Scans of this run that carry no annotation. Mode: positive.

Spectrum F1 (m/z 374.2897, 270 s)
374.2899, 100; 85.0301, 12; 97.0634, 8; 145.0766, 7; 116.0152, 7; 300.2086, 7; 298.2128, 6; 86.0321, 6
329.1586, 6; 175.1516, 6; 297.2077, 6; 145.0425, 6; 183.1041, 6; 331.1705, 6; 372.1906, 6; 93.0676, 5
107.0821, 5; 137.0940, 5; 162.9957, 5; 165.0898, 5; 167.0916, 5; 205.1228, 5; 237.1289, 5; 144.1019, 5
281.0797, 5; 359.2498, 5; 265.1718, 5; 167.0530, 5; 230.1432, 5; 118.9811, 5; 177.1653, 5; 204.1286, 5
289.1533, 5; 323.2563, 5; 212.1383, 4; 367.1501, 4

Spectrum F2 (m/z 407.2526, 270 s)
407.2530, 100; 139.0499, 58; 133.1038, 25; 249.1899, 21; 119.0876, 19; 99.0812, 18; 144.1043, 17; 405.2273, 17
161.0919, 14; 331.2249, 13; 351.2174, 13; 135.0805, 13; 147.1178, 12; 371.2470, 12; 107.0841, 10; 159.0897, 10
85.0173, 10; 189.1184, 10; 189.1605, 10; 83.0857, 9; 91.0526, 9; 133.0668, 9; 229.1412, 9; 93.0983, 9
101.0951, 9; 111.0454, 9; 121.0274, 9; 165.1307, 9; 202.1191, 9; 213.0820, 9; 221.1880, 9; 345.2044, 9
151.1102, 9; 215.1218, 9; 315.1831, 9; 343.1162, 9

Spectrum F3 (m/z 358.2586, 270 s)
219.1749, 100; 358.2556, 83; 240.2315, 55; 139.0737, 31; 139.0489, 30; 160.0970, 27; 162.1129, 26; 175.1433, 26
85.0338, 25; 241.2273, 24; 278.1360, 24; 140.0469, 23; 161.0994, 23; 95.0851, 22; 245.0539, 22; 147.1172, 21
175.0748, 21; 315.1654, 21; 105.0333, 20; 277.1505, 20; 107.1048, 19; 221.1157, 19; 261.1916, 19; 139.0902, 19
150.1233, 19; 189.0861, 19; 133.0966, 18; 143.1258, 18; 241.2378, 18; 324.1826, 18; 121.1063, 18; 125.0231, 18
283.1402, 18; 121.0355, 17; 137.0590, 16; 144.1019, 16

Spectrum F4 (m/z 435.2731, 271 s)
435.2719, 100; 433.2530, 24; 245.1436, 10; 433.2239, 7; 415.2347, 7; 399.2307, 6; 106.0399, 5; 259.1391, 5
172.0760, 5; 315.1974, 5; 309.2015, 5; 151.0349, 5; 247.1252, 5; 251.1140, 5; 398.2323, 5; 107.0851, 4
133.1771, 4; 223.1370, 4; 228.1446, 4; 269.1888, 4; 140.0808, 4; 143.0902, 4; 335.1764, 4; 355.2662, 4
369.7305, 4; 137.0637, 4; 165.0924, 4; 259.0942, 4; 99.0476, 4; 317.1663, 4; 147.0429, 4; 165.0514, 4
173.1286, 4; 193.1331, 4; 208.1296, 4; 285.2453, 4

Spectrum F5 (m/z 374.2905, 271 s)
374.2893, 100; 300.0741, 14; 355.2445, 14; 363.7240, 12; 352.1463, 11; 137.1337, 11; 337.2003, 11; 372.3018, 11
143.0902, 11; 297.2020, 11; 188.0743, 10; 221.1454, 10; 273.2292, 10; 347.1824, 10; 99.0353, 10; 227.1291, 10
341.2634, 10; 85.0285, 9; 372.1818, 9; 312.2380, 9; 81.0704, 9; 117.0708, 9; 193.0750, 9; 213.1897, 9
277.1473, 9; 173.1304, 8; 273.1404, 8; 157.0956, 8; 204.1770, 8; 241.2221, 8; 249.1235, 8; 258.1271, 8
372.2352, 8; 125.0989, 8; 195.1782, 8; 340.2230, 8

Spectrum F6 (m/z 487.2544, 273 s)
227.1275, 100; 469.2463, 84; 299.1494, 34; 155.1004, 29; 179.1069, 27; 245.1398, 25; 484.3199, 23; 255.2114, 20
125.0145, 20; 165.1271, 20; 262.1424, 19; 328.7005, 19; 470.2479, 19; 109.1114, 18; 121.0994, 18; 176.1519, 18
207.1275, 18; 121.1263, 18; 161.0998, 18; 228.1282, 18; 261.1567, 18; 171.0984, 17; 181.1239, 17; 184.0678, 17
133.1090, 17; 164.0886, 17; 231.0812, 17; 259.0562, 17; 293.1841, 17; 370.3287, 17; 135.0787, 16; 137.0616, 16
225.1535, 16; 253.1386, 16; 149.1151, 16; 187.1009, 16

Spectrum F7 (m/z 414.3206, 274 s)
414.3211, 100; 227.1306, 22; 245.1376, 18; 229.1468, 14; 155.0699, 14; 412.3070, 14; 121.1021, 14; 227.1598, 12
101.0612, 12; 227.0982, 12; 109.1023, 11; 399.2340, 11; 184.0866, 11; 379.2440, 10; 335.2241, 10; 89.0562, 9
235.2104, 9; 242.2131, 9; 412.2437, 9; 292.2163, 9; 328.2816, 9; 394.2937, 9; 159.0663, 9; 377.2240, 9
107.0781, 9; 250.1526, 9; 343.1905, 9; 113.0602, 8; 126.0978, 8; 129.0545, 8; 378.2613, 8; 395.2435, 8
93.0619, 8; 183.1367, 8; 189.0836, 8; 204.0663, 8

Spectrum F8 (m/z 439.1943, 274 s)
439.1960, 100; 93.0696, 12; 437.2910, 9; 101.0612, 9; 235.1324, 8; 287.0815, 8; 81.0705, 7; 123.1179, 7
383.2079, 7; 423.2689, 7; 169.1162, 7; 170.9807, 7; 257.1109, 7; 291.1415, 7; 348.1482, 7; 376.2229, 7
403.2895, 7; 221.1130, 7; 226.1519, 7; 105.8534, 6; 150.0942, 6; 157.0883, 6; 163.0366, 6; 228.1298, 6
407.2473, 6; 437.1814, 6; 215.1221, 6; 236.1000, 6; 287.1356, 6; 420.2188, 6; 437.2177, 6; 193.1526, 6
199.0002, 6; 207.1346, 6; 236.1306, 6; 265.1392, 6

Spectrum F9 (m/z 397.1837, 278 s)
397.1815, 100; 360.2838, 14; 85.0633, 13; 99.1008, 13; 159.0361, 13; 97.0968, 12; 95.0861, 11; 209.1182, 11
206.0796, 11; 266.1978, 11; 271.2841, 11; 282.2365, 10; 229.1264, 9; 258.2264, 9; 379.2689, 9; 235.1645, 9
295.2336, 9; 301.1240, 9; 195.1366, 8; 216.1484, 8; 349.1595, 8; 240.2305, 8; 244.1634, 7; 307.1880, 7
122.1057, 7; 255.1793, 7; 363.2003, 7; 364.1840, 7; 211.1274, 7; 359.2337, 6; 204.1345, 6; 359.2602, 6
147.0841, 5; 247.0534, 3

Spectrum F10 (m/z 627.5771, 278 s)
240.2318, 100; 343.2973, 58; 241.2336, 23; 344.2999, 18; 219.0862, 3; 223.1312, 3; 242.1976, 3; 261.0663, 3
139.0668, 3; 288.2833, 3; 305.1808, 3; 344.1724, 3; 394.2209, 3; 123.0803, 3; 147.1131, 3; 365.2738, 3
241.1666, 2; 242.2269, 2; 433.2386, 2; 237.1936, 2; 355.2401, 2; 607.3547, 2; 241.1883, 2; 593.3362, 2
89.0618, 2; 109.0655, 2; 221.1159, 2; 257.1523, 2; 99.0473, 2; 285.2957, 2; 348.8395, 2; 286.2958, 2
343.3496, 2; 344.0800, 2; 345.3071, 2; 361.2029, 2

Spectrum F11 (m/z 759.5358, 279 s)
240.2320, 100; 343.2947, 78; 344.2978, 18; 241.2347, 17; 365.2734, 11; 366.2852, 4; 343.3448, 3; 153.0903, 3
183.1693, 3; 191.0740, 3; 343.3967, 2; 242.2360, 2; 303.1591, 2; 238.1882, 2; 393.2802, 2; 531.2793, 2
216.0927, 2; 417.2476, 2; 620.3950, 2; 364.2027, 2; 125.0967, 2; 197.0746, 2; 211.0954, 2; 424.2696, 2
123.0868, 2; 211.0636, 2; 228.1145, 2; 235.1246, 2; 240.9552, 2; 244.1476, 2; 175.0749, 2; 374.2705, 2
741.4174, 2; 199.1461, 2; 207.1042, 2; 307.0377, 2

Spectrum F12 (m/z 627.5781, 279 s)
240.2316, 100; 343.2949, 71; 241.2360, 31; 344.2961, 14; 625.3173, 9; 245.1366, 8; 291.1990, 8; 290.1872, 8
163.1127, 8; 228.1597, 8; 264.0154, 8; 345.1815, 8; 223.1430, 8; 235.2224, 8; 242.2315, 8; 311.2218, 7
195.0316, 7; 261.1016, 7; 343.3598, 7; 344.2407, 7; 245.0633, 7; 89.0655, 7; 107.0759, 7; 262.1936, 7
305.1980, 6; 123.1155, 6; 176.0697, 6; 195.1448, 6; 209.1296, 6; 232.1294, 6; 345.2977, 6; 427.2364, 6
590.3466, 6; 211.0260, 6; 279.1434, 6; 441.2209, 6

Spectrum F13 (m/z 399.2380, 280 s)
399.2365, 100; 211.1291, 48; 209.1168, 43; 381.2125, 36; 205.1255, 34; 383.2458, 31; 137.0986, 30; 99.0788, 29
125.0587, 29; 175.0800, 29; 106.0316, 28; 240.2351, 28; 323.0628, 28; 98.9976, 27; 107.0846, 27; 193.1274, 27
379.2453, 27; 166.1236, 26; 277.0509, 26; 319.2441, 26; 109.0279, 25; 156.0937, 25; 397.2708, 24; 173.1145, 23
201.1688, 23; 392.6797, 23; 97.1006, 22; 149.1318, 22; 197.0885, 22; 120.0959, 21; 145.0981, 21; 184.0890, 21
214.1530, 21; 366.2690, 21; 95.1015, 20; 113.0591, 20

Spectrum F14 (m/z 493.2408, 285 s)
493.2409, 100; 491.2953, 13; 276.1570, 10; 455.6688, 10; 189.1218, 10; 227.1651, 10; 473.2956, 8; 125.0993, 8
179.0711, 8; 253.0903, 8; 416.2964, 8; 241.1449, 8; 429.2147, 8; 121.0691, 8; 139.0997, 8; 149.0979, 8
267.1278, 8; 351.2249, 8; 135.0776, 7; 199.1517, 7; 211.1331, 7; 212.0862, 7; 307.1544, 7; 229.1405, 7
245.1459, 7; 259.2001, 7; 277.1905, 7; 99.0413, 7; 157.1356, 7; 189.0862, 7; 475.3335, 7; 174.0803, 7
334.2074, 7; 81.0687, 6; 207.1444, 6; 252.1597, 6

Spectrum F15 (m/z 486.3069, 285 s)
453.2486, 100; 486.3058, 83; 484.3651, 76; 227.1294, 53; 189.1109, 36; 287.0341, 29; 203.1086, 28; 221.1129, 28
258.1495, 28; 471.2594, 28; 154.1196, 27; 249.1535, 27; 454.2556, 27; 181.0842, 25; 194.1613, 25; 227.1771, 25
259.1680, 25; 283.1536, 25; 469.2878, 25; 119.0899, 24; 254.1083, 24; 414.2819, 24; 99.0492, 24; 135.0938, 24
141.0914, 24; 153.0608, 24; 175.1408, 24; 335.2255, 24; 454.3350, 24; 121.1064, 23; 173.0938, 23; 176.1120, 23
215.1420, 23; 258.1719, 23; 109.0634, 22; 209.1383, 22

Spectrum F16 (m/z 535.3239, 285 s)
184.0724, 100; 535.3215, 87; 533.3104, 63; 518.3194, 57; 519.3317, 29; 104.1064, 24; 419.2408, 24; 309.1771, 23
394.2247, 20; 533.2576, 20; 241.0737, 17; 498.3614, 17; 146.0882, 16; 201.0938, 15; 291.1107, 15; 303.1419, 14
517.2922, 14; 138.0985, 14; 169.1316, 14; 333.1994, 14; 139.0574, 14; 157.0858, 14; 197.1362, 14; 403.2495, 14
477.2708, 14; 163.0772, 13; 205.9480, 13; 276.2014, 13; 289.1806, 13; 300.2156, 13; 437.2894, 13; 525.5161, 13
125.0611, 13; 441.2629, 13; 251.0825, 12; 390.2294, 12

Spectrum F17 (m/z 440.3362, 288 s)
440.3358, 100; 149.0615, 26; 227.1268, 23; 107.0842, 17; 142.0867, 16; 125.1391, 15; 173.0763, 15; 405.2635, 15
277.2237, 15; 405.2296, 14; 177.1204, 13; 185.1364, 13; 208.1316, 13; 240.1316, 13; 281.1534, 13; 354.7035, 13
412.3038, 13; 96.0986, 13; 135.0776, 13; 132.1038, 13; 385.2348, 13; 201.1296, 12; 209.1355, 12; 423.3392, 12
438.7649, 12; 253.1378, 12; 437.2879, 12; 132.0855, 11; 144.0686, 11; 149.1028, 11; 253.0713, 11; 269.1007, 11
282.1494, 11; 295.1819, 11; 407.2526, 11; 93.0715, 11

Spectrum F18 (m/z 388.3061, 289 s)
388.3049, 100; 386.2903, 13; 95.0489, 9; 145.0488, 9; 155.1097, 9; 158.0802, 9; 109.1038, 9; 127.1090, 9
85.0281, 8; 199.1340, 8; 369.2253, 8; 371.2644, 8; 97.1016, 8; 191.1726, 8; 94.0749, 8; 188.0684, 8
386.1282, 8; 100.0464, 7; 181.1151, 7; 196.1136, 7; 217.1561, 7; 229.1408, 7; 308.2944, 7; 85.0465, 6
171.0947, 6; 201.1205, 6; 273.0015, 6; 273.0295, 6; 188.1530, 6; 209.1925, 6; 252.1495, 6; 293.6912, 6
372.1960, 6; 169.0146, 6; 198.1155, 6; 148.0804, 5

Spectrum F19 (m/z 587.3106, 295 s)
569.2944, 100; 125.0952, 64; 383.2049, 61; 570.2936, 54; 399.2006, 51; 95.0491, 50; 189.1091, 47; 227.1283, 43
245.1373, 42; 171.1042, 41; 587.3174, 40; 584.3105, 39; 585.3161, 37; 213.1121, 34; 397.2176, 34; 94.0306, 33
243.1211, 33; 316.2834, 33; 584.3438, 33; 228.1384, 32; 165.1127, 31; 401.2307, 30; 296.1403, 29; 585.2523, 29
110.1077, 28; 238.1573, 28; 345.2034, 28; 429.2059, 28; 295.1541, 27; 314.1549, 27; 377.1906, 27; 414.2234, 27
189.0860, 26; 278.1658, 26; 395.2332, 26; 239.0876, 26

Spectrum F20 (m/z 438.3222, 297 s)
438.3198, 100; 379.1676, 9; 277.2130, 7; 115.0946, 7; 99.0795, 6; 209.0575, 6; 337.1589, 6; 361.2356, 6
153.1272, 6; 282.1625, 6; 245.0694, 6; 133.1015, 5; 436.2852, 5; 122.1033, 5; 135.1126, 5; 187.1223, 5
255.2013, 5; 323.1739, 5; 423.2937, 5; 84.0560, 5; 179.1406, 5; 432.2646, 5; 180.1478, 5; 282.2127, 5
107.0815, 5; 202.1304, 5; 349.6914, 5; 93.0714, 5; 109.1039, 5; 142.9781, 5; 144.0929, 5; 203.1424, 5
207.0955, 5; 241.1940, 5; 264.2095, 5; 379.2498, 5

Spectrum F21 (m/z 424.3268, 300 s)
407.2938, 100; 157.1237, 70; 408.2990, 69; 175.1288, 39; 405.2380, 39; 215.1640, 38; 211.0862, 35; 323.2161, 33
97.1024, 32; 273.1067, 30; 97.0631, 29; 261.2231, 29; 113.0927, 28; 290.2202, 28; 233.1719, 27; 351.1920, 27
391.2451, 27; 154.1241, 26; 179.1078, 26; 351.2386, 26; 361.2319, 25; 101.0733, 25; 139.0734, 25; 99.0890, 24
117.0899, 24; 213.0931, 24; 409.2970, 24; 161.0931, 23; 262.1283, 23; 355.2389, 23; 361.2736, 23; 403.7103, 23
364.2815, 22; 267.1562, 21; 272.0972, 21; 280.1416, 21

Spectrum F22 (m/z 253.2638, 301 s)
253.2636, 100; 196.2031, 10; 242.1165, 9; 211.1675, 8; 231.1078, 7; 175.1357, 6; 119.0918, 6; 85.1017, 5
194.1221, 5; 83.0221, 5; 217.1212, 4; 205.0542, 3; 251.2462, 3; 153.1296, 3; 161.0614, 1

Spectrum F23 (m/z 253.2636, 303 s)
253.2647, 100; 172.1338, 17; 227.1295, 17; 236.2104, 16; 158.0784, 15; 193.1584, 15; 177.1260, 14; 95.0882, 13
209.1502, 12; 235.1465, 12; 237.1847, 12; 215.0259, 12; 237.1418, 12; 207.1189, 11; 237.2890, 10; 165.0927, 10
199.0846, 10; 125.0925, 8; 239.1270, 8; 217.1571, 7

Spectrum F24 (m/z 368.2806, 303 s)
368.2847, 100; 95.0871, 34; 366.7542, 34; 197.1243, 33; 230.1528, 30; 172.1155, 28; 115.0778, 27; 175.1042, 27
149.0982, 26; 131.0828, 25; 346.7342, 25; 308.8940, 25; 97.0224, 23; 149.1371, 23; 171.0330, 23; 309.2091, 23
111.0756, 22; 348.2228, 22; 136.0888, 22; 317.1881, 22; 156.0742, 21; 181.1507, 21; 227.1040, 21; 333.1348, 21
183.1004, 20; 109.1031, 19; 245.0981, 19; 291.1384, 19; 326.9987, 19; 348.2481, 19; 366.2722, 19; 85.0285, 19
364.2870, 19; 135.1241, 18; 161.0998, 18; 195.1118, 18

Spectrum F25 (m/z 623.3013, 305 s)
623.3043, 100; 435.2002, 18; 437.2125, 9; 211.0947, 6; 620.3810, 6; 621.3605, 6; 209.0784, 5; 621.2881, 4
621.4023, 4; 421.2551, 4; 438.2120, 4; 174.1036, 3; 589.3231, 3; 437.1468, 3; 620.3419, 3; 111.0814, 3
159.0708, 3; 464.2911, 3; 145.0897, 3; 169.0989, 3; 171.1006, 3; 135.1236, 3; 291.1984, 3; 520.3188, 3
125.0964, 3; 225.1132, 3; 247.9362, 3; 259.0905, 3; 172.1018, 3; 177.0537, 3; 207.0952, 3; 223.1396, 3
273.1958, 3; 305.1333, 3; 351.2605, 3; 487.2156, 3

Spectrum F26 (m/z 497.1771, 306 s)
497.1780, 100; 495.2847, 35; 381.0987, 24; 229.1198, 24; 233.0721, 23; 479.2698, 20; 427.3097, 19; 121.0908, 18
127.0737, 17; 313.1847, 17; 230.1247, 17; 478.3257, 17; 481.3169, 17; 131.1096, 16; 440.2418, 16; 189.1597, 16
329.1255, 16; 379.2330, 16; 479.3398, 16; 240.1403, 15; 359.2630, 15; 364.6810, 15; 365.2365, 15; 385.1546, 15
478.2802, 15; 104.0720, 15; 197.1330, 15; 247.1852, 15; 447.2769, 15; 463.3275, 15; 495.2561, 15; 97.1142, 14
125.0987, 14; 164.0752, 14; 191.1397, 14; 217.0477, 14

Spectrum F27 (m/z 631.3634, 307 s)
227.1272, 100; 387.2401, 86; 369.2279, 80; 443.2654, 70; 471.2628, 67; 613.3572, 66; 631.3579, 57; 245.1368, 54
629.2468, 53; 629.4225, 42; 189.1075, 37; 167.1044, 36; 373.2192, 36; 277.1825, 33; 336.1832, 33; 191.1105, 32
380.2463, 32; 515.2758, 31; 199.1263, 30; 261.0418, 30; 419.2389, 30; 153.0557, 28; 155.1075, 28; 292.2021, 28
299.0615, 28; 573.3033, 28; 614.3479, 28; 121.0909, 27; 163.1100, 27; 195.1041, 27; 228.1234, 27; 244.0323, 27
506.2296, 27; 628.3480, 27; 117.0599, 26; 125.0955, 26

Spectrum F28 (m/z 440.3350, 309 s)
440.3358, 100; 438.2787, 28; 299.2018, 25; 184.1404, 21; 243.2118, 20; 438.3179, 20; 180.1305, 18; 259.1070, 18
316.1243, 17; 223.1280, 17; 177.1150, 16; 147.1118, 15; 332.1389, 15; 135.1145, 14; 168.0569, 14; 259.2064, 14
340.3243, 14; 133.0920, 14; 322.1758, 14; 126.0652, 14; 229.1355, 13; 425.2668, 13; 98.1040, 13; 109.0633, 13
125.0632, 13; 149.0516, 13; 282.8956, 13; 161.1374, 12; 278.2490, 12; 284.1162, 12; 383.2581, 12; 155.1050, 12
181.1610, 12; 292.2227, 12; 322.3059, 12; 151.1132, 11

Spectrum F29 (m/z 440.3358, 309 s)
440.3380, 100; 163.1456, 9; 438.3168, 9; 279.2285, 8; 338.3057, 7; 125.0965, 7; 97.1017, 7; 423.2730, 7
340.3134, 6; 131.0892, 6; 322.3045, 6; 211.1328, 5; 99.0834, 5; 243.1930, 5; 109.1017, 5; 209.0488, 5
283.1768, 5; 167.1404, 5; 250.2025, 5; 147.0829, 4; 229.1471, 4; 85.0411, 4; 163.1059, 4; 95.0529, 4
99.0689, 4; 141.0912, 4; 93.0643, 4; 175.1432, 4; 347.2302, 4; 156.0986, 4; 280.2621, 4; 380.2035, 4
233.1498, 4; 277.1735, 4; 137.1335, 4; 165.1741, 4

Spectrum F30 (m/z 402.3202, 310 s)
402.3222, 100; 125.0937, 14; 102.0946, 12; 157.1029, 12; 167.1147, 11; 185.0846, 11; 99.0471, 10; 223.2009, 10
97.0653, 10; 111.0438, 10; 233.1133, 9; 400.2015, 9; 139.1117, 9; 321.2398, 9; 173.1192, 8; 222.1117, 8
198.2223, 8; 205.1894, 8; 215.1041, 8; 359.2067, 8; 85.0196, 8; 176.1488, 8; 199.1346, 8; 213.1720, 8
216.0954, 8; 367.2422, 8; 130.0538, 7; 147.0742, 7; 177.1599, 7; 213.1207, 7; 268.1667, 7; 277.2564, 7
325.2310, 7; 259.0747, 7; 288.2327, 7; 366.2499, 7

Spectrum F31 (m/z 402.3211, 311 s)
402.3230, 100; 400.3118, 16; 199.0953, 14; 197.1891, 13; 130.0459, 10; 173.1172, 10; 101.0690, 10; 174.1274, 9
85.0304, 9; 259.1485, 9; 307.6728, 9; 357.3446, 9; 214.0452, 9; 223.2084, 9; 159.1012, 8; 191.1069, 8
213.1895, 8; 256.1406, 8; 378.1135, 8; 385.1902, 8; 188.0769, 8; 368.2574, 8; 205.1930, 7; 211.1010, 7
319.2335, 7; 110.0576, 7; 111.0018, 7; 127.1115, 7; 210.1559, 7; 227.1799, 7; 383.2504, 7; 247.1313, 7
286.1572, 7; 147.0790, 7; 249.1987, 7; 285.1878, 7

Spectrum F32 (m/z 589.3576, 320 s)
571.3510, 100; 227.1264, 88; 553.3349, 88; 387.2390, 85; 429.2441, 72; 245.1411, 69; 401.2501, 69; 554.3347, 64
383.2469, 54; 369.2261, 50; 411.2403, 47; 153.0892, 46; 182.1464, 44; 203.1290, 42; 95.0862, 39; 189.1118, 39
403.2575, 37; 258.1861, 36; 114.0568, 35; 125.1036, 34; 83.0477, 33; 384.2396, 33; 241.1885, 32; 399.2351, 31
430.2598, 31; 416.2336, 31; 557.3271, 31; 569.3289, 31; 210.1206, 29; 430.2334, 29; 111.1196, 28; 275.1786, 28
572.3537, 28; 114.8749, 27; 161.0947, 27; 227.1714, 27

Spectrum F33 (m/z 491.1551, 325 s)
334.0969, 100; 105.0346, 35; 475.1045, 20; 335.0975, 19; 149.0621, 14; 489.3424, 12; 371.0809, 11; 473.3331, 9
319.0491, 8; 334.0402, 8; 159.1140, 8; 177.0887, 8; 268.1804, 7; 457.3201, 7; 346.0630, 7; 179.0030, 7
311.7248, 7; 336.0921, 7; 93.0619, 7; 145.0672, 7; 202.1647, 7; 266.1460, 7; 301.1779, 7; 453.2493, 7
123.1245, 6; 267.1703, 6; 471.3488, 6; 478.1212, 6; 111.0818, 6; 78.0421, 6; 124.0876, 6; 143.0713, 6
160.9919, 6; 267.0532, 6; 325.2003, 6; 135.0615, 6

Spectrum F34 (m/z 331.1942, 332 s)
331.1932, 100; 253.2149, 65; 313.1857, 24; 91.0558, 16; 144.0958, 10; 105.0233, 9; 314.2300, 9; 149.0624, 9
254.2202, 9; 170.2006, 8; 173.0941, 8; 235.0946, 8; 316.1640, 8; 93.0697, 8; 172.1155, 8; 243.1720, 8
287.0920, 8; 113.0573, 7; 189.1139, 7; 92.0619, 7; 315.2369, 7; 105.0784, 7; 158.0709, 7; 315.1999, 7
92.0772, 7; 140.9994, 7; 197.1366, 7; 237.1172, 7; 251.1997, 7; 311.2576, 7; 271.2255, 6; 277.1777, 6
191.1515, 6; 297.2801, 6; 129.0750, 6; 99.0415, 6

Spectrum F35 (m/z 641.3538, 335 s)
227.1282, 100; 623.3367, 74; 397.2198, 68; 253.2132, 52; 639.3707, 46; 415.2319, 41; 141.0916, 33; 189.1122, 32
243.1750, 28; 453.2492, 28; 624.3554, 28; 269.1663, 27; 637.3907, 26; 254.2039, 26; 452.2114, 25; 471.2650, 25
137.1362, 24; 309.1005, 24; 353.2015, 24; 163.1166, 23; 110.0704, 23; 527.3902, 23; 232.1935, 22; 296.2028, 22
439.2912, 22; 95.0338, 21; 168.0716, 21; 269.1206, 21; 333.2474, 21; 143.1023, 21; 189.0891, 21; 225.1529, 21
274.1785, 21; 335.1259, 21; 135.1190, 20; 175.1542, 20

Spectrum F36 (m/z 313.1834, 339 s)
293.2118, 100; 149.0591, 62; 313.1838, 56; 268.2624, 49; 269.2654, 36; 86.1022, 34; 91.0545, 34; 294.2171, 34
212.1382, 30; 295.2260, 30; 275.1994, 30; 135.0797, 28; 267.1991, 27; 203.0998, 26; 276.2004, 26; 211.1010, 25
187.1167, 23; 172.1072, 23; 141.0912, 22; 99.1121, 21; 109.1049, 21; 113.1307, 21; 149.1050, 21; 165.0359, 21
97.1241, 20; 125.1010, 20; 129.1516, 20; 132.1013, 20; 177.0221, 20; 111.0417, 19; 107.0841, 18; 114.0926, 18
121.0975, 18; 277.2200, 18; 183.1472, 18; 293.1595, 18

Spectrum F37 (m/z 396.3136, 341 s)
396.3093, 100; 379.3049, 61; 380.3044, 12; 97.0712, 11; 195.1741, 11; 151.1156, 11; 109.1018, 10; 361.2707, 10
141.0937, 10; 239.1527, 10; 86.0321, 9; 97.1124, 9; 125.0996, 9; 115.0840, 9; 126.0920, 9; 155.0728, 9
381.3159, 9; 394.2845, 9; 133.0901, 8; 241.1385, 8; 179.1429, 8; 215.1159, 8; 380.2581, 8; 137.1429, 8
164.0678, 8; 176.1119, 8; 213.0995, 8; 239.1234, 8; 393.9082, 8; 133.0645, 7; 153.1248, 7; 178.1182, 7
236.1915, 7; 336.2600, 7; 379.2521, 7; 107.0821, 7

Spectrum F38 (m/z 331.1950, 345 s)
331.1942, 100; 313.1826, 55; 185.0266, 37; 259.2482, 36; 163.0737, 34; 161.1005, 33; 105.0721, 32; 131.0484, 32
161.0566, 32; 212.8932, 31; 161.0162, 30; 153.1027, 29; 185.1309, 29; 155.1076, 28; 177.0170, 28; 320.3984, 27
315.3389, 26; 183.1258, 25; 227.1231, 25; 291.1413, 25; 329.3576, 25; 149.0627, 25; 164.0833, 25; 180.1547, 25
195.0488, 25; 120.0524, 24; 147.0744, 24; 195.1838, 24; 213.0589, 23; 86.1023, 22; 278.1628, 22; 106.0399, 21
123.0316, 21; 141.1198, 21; 158.0882, 21; 243.1002, 21

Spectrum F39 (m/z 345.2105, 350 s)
345.2112, 100; 327.1976, 97; 327.0788, 75; 343.3311, 57; 91.0547, 47; 186.0338, 45; 328.1926, 43; 241.2347, 32
185.0351, 29; 240.2381, 28; 235.2073, 27; 281.2771, 27; 283.2779, 26; 229.1114, 25; 232.1751, 25; 309.1930, 25
245.1758, 24; 172.1232, 23; 215.0227, 23; 332.6947, 23; 343.2937, 23; 328.2599, 22; 241.0893, 21; 250.2187, 20
326.1598, 20; 123.1156, 19; 185.0091, 19; 282.2804, 19; 123.0847, 18; 199.0142, 18; 228.1628, 18; 237.2151, 18
255.2380, 18; 270.1242, 18; 327.1388, 18; 328.1517, 18

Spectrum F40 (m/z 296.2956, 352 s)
296.2940, 100; 165.1256, 15; 277.2135, 13; 185.1390, 12; 239.1573, 12; 294.0537, 12; 249.2555, 11; 91.0555, 11
261.2206, 11; 141.1292, 10; 239.2466, 10; 279.2370, 10; 141.1079, 10; 251.1707, 10; 280.2373, 10; 126.0965, 9
278.2324, 9; 137.0918, 8; 183.1338, 8; 189.0889, 7; 259.2000, 7; 165.0923, 7; 251.2402, 7; 135.1122, 7
271.2347, 6

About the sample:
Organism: Homo sapiens
Mass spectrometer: maXis
Material: skin swab, armpit
Clinical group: healthy
Time: Week 11
Method: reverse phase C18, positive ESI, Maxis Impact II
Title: Lululemon clothes study
Repository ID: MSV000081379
